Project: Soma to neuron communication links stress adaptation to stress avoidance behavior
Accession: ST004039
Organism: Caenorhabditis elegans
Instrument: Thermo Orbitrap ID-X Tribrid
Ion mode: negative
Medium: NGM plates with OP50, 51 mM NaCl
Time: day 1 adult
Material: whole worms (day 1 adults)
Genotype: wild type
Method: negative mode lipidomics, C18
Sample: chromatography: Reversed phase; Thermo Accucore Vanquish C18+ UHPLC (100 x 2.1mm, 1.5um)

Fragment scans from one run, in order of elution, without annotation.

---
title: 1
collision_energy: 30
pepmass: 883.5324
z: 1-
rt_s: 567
mz: [230.1259,241.0132,283.2654,301.2179,883.5258]
intensity: [164,285,447,358,999]

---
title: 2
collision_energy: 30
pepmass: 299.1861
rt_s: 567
mz: [59.0137,87.0087,299.1891]
intensity: [511,394,999]

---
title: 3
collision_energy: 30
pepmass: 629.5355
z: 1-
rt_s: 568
mz: [67.0555,73.3279,92.4026,97.0480]
intensity: [999,936,919,917]

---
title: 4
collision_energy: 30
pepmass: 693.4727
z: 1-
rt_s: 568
mz: [151.9745,152.9387,346.9369,439.5211]
intensity: [930,997,999,926]

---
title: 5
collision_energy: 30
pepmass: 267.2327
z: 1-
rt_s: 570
mz: [193.5775,267.2327]
intensity: [66,999]

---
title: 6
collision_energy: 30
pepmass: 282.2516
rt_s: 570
mz: [70.6660,163.7106,194.1924,282.2513]
intensity: [96,96,89,999]

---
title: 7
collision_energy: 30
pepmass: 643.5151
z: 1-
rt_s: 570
mz: [67.8403,82.6507,142.7339,237.0457,262.4406]
intensity: [902,999,865,976,919]

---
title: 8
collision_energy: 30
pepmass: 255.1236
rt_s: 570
mz: [255.1621,255.1971,255.2325,255.2597]
intensity: [13,106,999,16]

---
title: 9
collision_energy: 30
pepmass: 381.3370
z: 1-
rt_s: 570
mz: [96.7674,253.0462]
intensity: [890,999]

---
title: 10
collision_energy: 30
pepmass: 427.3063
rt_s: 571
mz: [52.5652,59.0139,71.0430,73.3808,159.7814,260.9308,372.5283]
intensity: [598,999,491,583,504,485,566]

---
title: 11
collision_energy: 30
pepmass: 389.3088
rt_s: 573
mz: [59.0138,68.5489,69.5926,70.5903,240.5920,257.9059,359.7981]
intensity: [999,80,72,72,80,77,76]

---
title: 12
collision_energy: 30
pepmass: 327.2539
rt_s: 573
mz: [59.0138,76.0671,87.0088,126.9927,309.2418,327.2569]
intensity: [381,201,316,184,403,999]

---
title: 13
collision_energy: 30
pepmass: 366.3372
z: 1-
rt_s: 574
mz: [54.8296,73.5993,114.8512,121.3792,143.5895,144.5609,154.8783,181.5492,291.5272,366.3375]
intensity: [37,36,34,33,32,34,44,40,37,999]

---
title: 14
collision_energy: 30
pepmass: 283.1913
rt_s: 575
mz: [83.0502,123.0989,159.1777,283.1931]
intensity: [534,278,279,999]

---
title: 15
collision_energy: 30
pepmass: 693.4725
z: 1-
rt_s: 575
mz: [127.1009,340.1217,355.2454,593.5408,619.6392]
intensity: [997,978,869,999,928]

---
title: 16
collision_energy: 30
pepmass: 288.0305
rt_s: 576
mz: [59.0138,185.9638,203.9728,227.9729]
intensity: [999,62,114,134]

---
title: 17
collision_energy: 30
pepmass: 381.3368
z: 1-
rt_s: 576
mz: [113.7787,270.0274]
intensity: [925,999]

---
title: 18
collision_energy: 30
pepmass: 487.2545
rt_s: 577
mz: [52.2730,59.0137,163.5872,316.0486,351.5383,461.1543]
intensity: [469,999,479,401,440,428]

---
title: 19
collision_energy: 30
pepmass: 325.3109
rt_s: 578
mz: [210.9832,219.8475,281.2126,325.3142]
intensity: [180,172,352,999]

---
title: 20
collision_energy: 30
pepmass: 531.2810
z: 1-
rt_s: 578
mz: [59.0139,81.2986,132.3864,172.2489,174.3586,220.9394,434.0973]
intensity: [999,509,463,436,470,402,393]

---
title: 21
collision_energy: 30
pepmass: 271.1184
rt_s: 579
mz: [59.0141,81.9066,87.0090,97.0664,146.0918,201.8423,227.1308,271.1203]
intensity: [278,249,274,249,257,329,314,999]

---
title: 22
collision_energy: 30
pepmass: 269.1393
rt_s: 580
mz: [83.0945,269.1404]
intensity: [709,999]

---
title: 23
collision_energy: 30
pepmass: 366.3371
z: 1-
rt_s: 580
mz: [150.8814,244.7285,244.7617,366.3398]
intensity: [239,242,240,999]

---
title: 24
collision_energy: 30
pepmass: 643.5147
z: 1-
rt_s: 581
mz: [88.4510,134.7439,257.3588,591.0145]
intensity: [792,846,885,999]

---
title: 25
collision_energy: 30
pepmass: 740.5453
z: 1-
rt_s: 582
mz: [152.9957,241.2172,288.2924,289.2958,469.2589,740.5464]
intensity: [74,334,999,54,41,321]

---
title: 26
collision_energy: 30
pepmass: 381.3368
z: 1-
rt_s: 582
mz: [59.0141,106.9847,132.0319,258.2879]
intensity: [999,816,851,867]

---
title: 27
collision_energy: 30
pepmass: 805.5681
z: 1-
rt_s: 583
mz: [241.2187,242.2211,243.2240,279.2333,280.2361,281.2390,282.2429,292.0457,323.9085,381.3695,473.8043,668.8067,676.9568,730.5485,731.5332]
intensity: [384,251,301,933,999,619,173,123,103,109,109,101,112,121,387]

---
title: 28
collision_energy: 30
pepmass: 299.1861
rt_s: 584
mz: [59.0139,84.0610,87.0086,97.0657,248.9999,276.0882,281.2119,299.1888]
intensity: [643,367,821,401,319,331,369,999]

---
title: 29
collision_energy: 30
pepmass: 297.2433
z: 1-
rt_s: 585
mz: [100.9286,297.2435]
intensity: [34,999]

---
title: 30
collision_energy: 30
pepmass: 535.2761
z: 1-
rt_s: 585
mz: [59.0138,99.0449,123.0592,530.4363]
intensity: [872,999,655,719]

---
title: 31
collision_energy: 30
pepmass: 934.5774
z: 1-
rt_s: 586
mz: [102.9989,141.0170,252.4114]
intensity: [100,999,97]

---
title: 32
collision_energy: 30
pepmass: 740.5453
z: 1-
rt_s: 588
mz: [152.9956,241.2171,255.2328,277.2170,279.2338,288.2925,289.2968,377.2099,469.2607,740.5465]
intensity: [82,370,42,85,41,999,57,34,37,359]

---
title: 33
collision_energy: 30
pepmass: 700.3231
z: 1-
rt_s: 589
mz: [96.0835,185.0236,392.3934]
intensity: [999,964,953]

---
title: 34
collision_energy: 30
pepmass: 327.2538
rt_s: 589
mz: [59.0139,91.0583,113.0608,267.1947,296.2985,309.2433,327.2565]
intensity: [495,209,176,205,158,349,999]

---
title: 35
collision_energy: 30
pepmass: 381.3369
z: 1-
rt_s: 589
mz: [71.5170,76.8408,156.0050,166.3668,176.7297,200.9855,295.3947]
intensity: [896,777,808,999,940,881,939]

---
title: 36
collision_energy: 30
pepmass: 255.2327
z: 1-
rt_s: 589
mz: [87.0087,255.2323]
intensity: [8,999]

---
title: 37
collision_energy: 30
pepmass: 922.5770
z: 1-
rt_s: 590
mz: [141.0167,251.0882,252.9116,277.2196,788.2805]
intensity: [999,48,47,45,52]

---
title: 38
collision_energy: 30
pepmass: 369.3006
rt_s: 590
mz: [50.9461,59.0139,69.0765,321.3069,369.3041]
intensity: [389,999,422,479,803]

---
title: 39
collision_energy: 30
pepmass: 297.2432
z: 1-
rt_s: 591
mz: [95.0000,297.2431]
intensity: [30,999]

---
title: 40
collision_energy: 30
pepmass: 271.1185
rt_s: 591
mz: [59.0139,66.9653,87.0090,99.0457,271.1207]
intensity: [453,194,223,242,999]
